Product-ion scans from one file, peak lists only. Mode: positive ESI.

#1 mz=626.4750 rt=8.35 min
69.6089 50
626.4752 999

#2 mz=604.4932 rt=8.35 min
586.4825 999
604.4948 782

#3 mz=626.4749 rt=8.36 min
626.4766 999
626.6613 164

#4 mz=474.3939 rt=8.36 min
59.0492 999

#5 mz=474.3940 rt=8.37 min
59.0491 999

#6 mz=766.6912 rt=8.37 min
766.6913 999

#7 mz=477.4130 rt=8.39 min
472.4131 110
477.4130 999

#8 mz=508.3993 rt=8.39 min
504.3683 45
508.3993 999

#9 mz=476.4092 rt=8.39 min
476.4097 999

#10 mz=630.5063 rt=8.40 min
70.0568 46
630.5059 999

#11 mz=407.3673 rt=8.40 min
407.3673 999

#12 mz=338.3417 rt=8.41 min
338.3418 999

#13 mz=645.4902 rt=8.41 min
71.7217 46
645.4852 999

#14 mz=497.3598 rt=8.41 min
497.3598 999

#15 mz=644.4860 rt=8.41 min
338.3417 999
339.3450 246
340.3483 28
497.3598 36
498.3630 14
644.4865 28

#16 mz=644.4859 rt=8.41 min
71.6100 45
644.4863 999

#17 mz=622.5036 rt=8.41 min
184.0733 945
604.4928 999

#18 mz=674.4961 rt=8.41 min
674.4962 999

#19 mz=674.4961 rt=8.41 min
74.9445 492
338.3421 999

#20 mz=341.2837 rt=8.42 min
341.2837 999

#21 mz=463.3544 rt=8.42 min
51.4840 50
463.3543 999

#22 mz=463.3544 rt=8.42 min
51.4841 50
463.3546 999

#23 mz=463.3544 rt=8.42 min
51.4841 50
463.3543 999

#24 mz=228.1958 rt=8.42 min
228.1958 999

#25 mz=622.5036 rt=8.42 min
86.0964 347
94.0652 271
184.0735 999

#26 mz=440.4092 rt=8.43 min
397.3099 999
398.3131 341
440.4094 483

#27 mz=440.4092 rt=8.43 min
81.0698 660
93.0699 399
95.0855 626
107.0855 514
109.1012 989
110.0965 601
121.1011 436
135.1168 548
422.4076 493
423.3614 999

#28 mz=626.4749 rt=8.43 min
69.6089 50
626.4752 999

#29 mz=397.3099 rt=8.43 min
379.2995 246
397.3090 999

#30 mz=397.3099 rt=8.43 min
397.3098 999

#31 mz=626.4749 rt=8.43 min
626.4749 999

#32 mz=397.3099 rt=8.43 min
81.0699 999
397.3095 881

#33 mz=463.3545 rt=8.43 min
51.4840 50
463.3543 999

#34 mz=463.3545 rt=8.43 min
51.4840 50
463.3543 999

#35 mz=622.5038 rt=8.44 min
184.0733 460
604.4912 999
622.5075 420

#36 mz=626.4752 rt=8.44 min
69.6088 50
626.4753 999

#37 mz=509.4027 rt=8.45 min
59.0492 999
81.0699 286
82.0653 366
178.1225 281
491.4291 524

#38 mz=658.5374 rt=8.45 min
73.1716 48
658.5392 999

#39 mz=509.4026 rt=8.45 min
59.0491 862
178.1228 270
491.4285 999

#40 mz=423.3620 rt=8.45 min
109.1012 118
423.3622 999

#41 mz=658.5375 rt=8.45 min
73.1715 50
658.5388 999

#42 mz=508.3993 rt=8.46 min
75.0441 999

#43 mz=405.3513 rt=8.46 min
405.3514 999

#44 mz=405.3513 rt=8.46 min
95.0855 52
405.3514 999

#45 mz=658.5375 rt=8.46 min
73.1715 49
658.5387 999

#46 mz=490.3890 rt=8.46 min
81.0699 999
490.3856 730

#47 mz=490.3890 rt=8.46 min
178.1226 999

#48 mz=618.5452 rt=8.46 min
600.5371 999

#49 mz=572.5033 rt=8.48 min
572.5085 999

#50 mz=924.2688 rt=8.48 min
223.0638 176
281.0512 186
285.0098 366
299.0617 381
355.0699 999
359.0286 334
371.1013 991
429.0886 692
445.1198 480
924.2703 396

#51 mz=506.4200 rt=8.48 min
59.0492 690
81.0699 999

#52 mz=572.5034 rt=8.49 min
572.5034 999

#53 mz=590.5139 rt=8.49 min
572.5038 999
590.5181 400

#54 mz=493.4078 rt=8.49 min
59.0492 999

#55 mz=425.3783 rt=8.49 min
69.0699 576
81.0699 759
93.0698 422
95.0855 660
107.0855 564
109.1013 627
121.1013 358
135.1170 359
425.3747 999

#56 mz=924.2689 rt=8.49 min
223.0635 171
285.0095 372
299.0617 392
355.0698 999
359.0281 315
371.1012 954
429.0885 683
445.1198 504
889.2303 168
924.2698 438

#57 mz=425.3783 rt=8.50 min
95.0855 114
109.1011 133
407.3647 129
425.3746 999

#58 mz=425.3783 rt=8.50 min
81.0699 92
95.0855 111
109.1011 119
407.3643 125
425.3745 999

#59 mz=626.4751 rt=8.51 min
69.6089 49
626.4752 999

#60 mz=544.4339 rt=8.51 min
60.4930 50
544.4334 999

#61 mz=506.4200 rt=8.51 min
484.4147 24
492.4046 999
493.4079 324
494.4108 59
506.4201 39

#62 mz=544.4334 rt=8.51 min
60.4929 49
544.4333 999

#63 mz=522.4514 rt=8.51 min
522.4514 999

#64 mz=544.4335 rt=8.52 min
60.4930 48
544.4333 999

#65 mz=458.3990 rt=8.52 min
458.3990 999

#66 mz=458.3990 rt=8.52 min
440.3596 999

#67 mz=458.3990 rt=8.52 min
423.3617 999

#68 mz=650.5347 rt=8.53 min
82.0652 586
94.0651 999

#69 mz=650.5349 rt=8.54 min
548.5035 626
549.5070 227
650.5350 999

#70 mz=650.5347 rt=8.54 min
94.0651 175
518.4211 300
614.5132 403
632.5243 999
650.5291 303

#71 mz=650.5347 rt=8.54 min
450.3936 480
632.5240 999

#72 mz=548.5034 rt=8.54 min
548.5034 999

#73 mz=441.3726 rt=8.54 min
397.3098 52
441.3727 999

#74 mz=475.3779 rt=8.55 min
59.0492 651
475.3798 999

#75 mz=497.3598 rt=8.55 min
497.3598 999

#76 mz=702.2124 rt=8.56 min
91.0574 632
149.0448 298
223.0639 331
225.0429 999
285.0098 631
299.0617 685
355.0699 992
359.0287 314
371.1010 610
429.0883 599

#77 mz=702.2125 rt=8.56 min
223.0637 355
285.0096 280
297.0821 206
299.0617 307
355.0696 655
359.0281 253
371.1012 999
429.0886 555
445.1198 587
702.2156 159

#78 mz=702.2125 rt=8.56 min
223.0637 365
225.0430 163
285.0096 266
297.0825 195
299.0620 279
355.0699 685
359.0284 215
371.1012 999
429.0884 557
445.1201 591

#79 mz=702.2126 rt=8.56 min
223.0637 389
225.0429 181
285.0098 299
297.0826 206
299.0615 326
355.0699 738
359.0285 277
371.1013 999
429.0886 568
445.1197 604

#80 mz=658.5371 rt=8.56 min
658.5355 999

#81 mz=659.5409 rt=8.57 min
73.2830 45
659.5399 999

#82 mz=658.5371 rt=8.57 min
618.5450 999
619.5486 475
658.5370 835

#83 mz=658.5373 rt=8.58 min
73.1715 44
658.5363 999

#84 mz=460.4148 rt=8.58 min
460.4149 999

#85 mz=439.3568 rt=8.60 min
69.0699 613
81.0699 999
93.0698 519
95.0854 599
107.0855 458
109.1010 399
111.0804 385
119.0855 375
121.1012 344
439.3605 599

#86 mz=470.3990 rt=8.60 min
470.3990 999

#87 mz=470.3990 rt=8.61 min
470.4002 999

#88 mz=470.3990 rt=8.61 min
470.3984 999

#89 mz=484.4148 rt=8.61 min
484.4140 999

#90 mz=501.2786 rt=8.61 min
55.6979 50
214.0414 77
501.2787 999

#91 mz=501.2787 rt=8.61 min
144.9822 412
146.9804 196
202.0777 999
203.0809 136
439.3568 312
440.3603 100
456.3834 624
457.3867 215
461.3387 269
462.3421 87

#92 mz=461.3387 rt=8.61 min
51.2601 50
461.3390 999

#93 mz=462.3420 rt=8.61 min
51.3716 49
462.3422 999

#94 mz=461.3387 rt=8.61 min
51.2601 49
461.3388 999

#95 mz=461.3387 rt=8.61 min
51.2601 50
461.3389 999

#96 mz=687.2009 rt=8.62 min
73.0468 240
356.0708 78
357.0679 95
358.0680 75
360.0288 75
361.0266 100
430.0894 152
431.0866 206
432.0871 231
687.2015 999

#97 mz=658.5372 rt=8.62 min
73.1715 43
658.5359 999

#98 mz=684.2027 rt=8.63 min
429.0885 533
684.2033 999

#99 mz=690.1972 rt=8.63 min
73.0468 135
432.0869 90
433.0850 181
434.0849 87
435.0832 81
549.4873 343
690.1906 999

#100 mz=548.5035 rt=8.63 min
548.5035 999
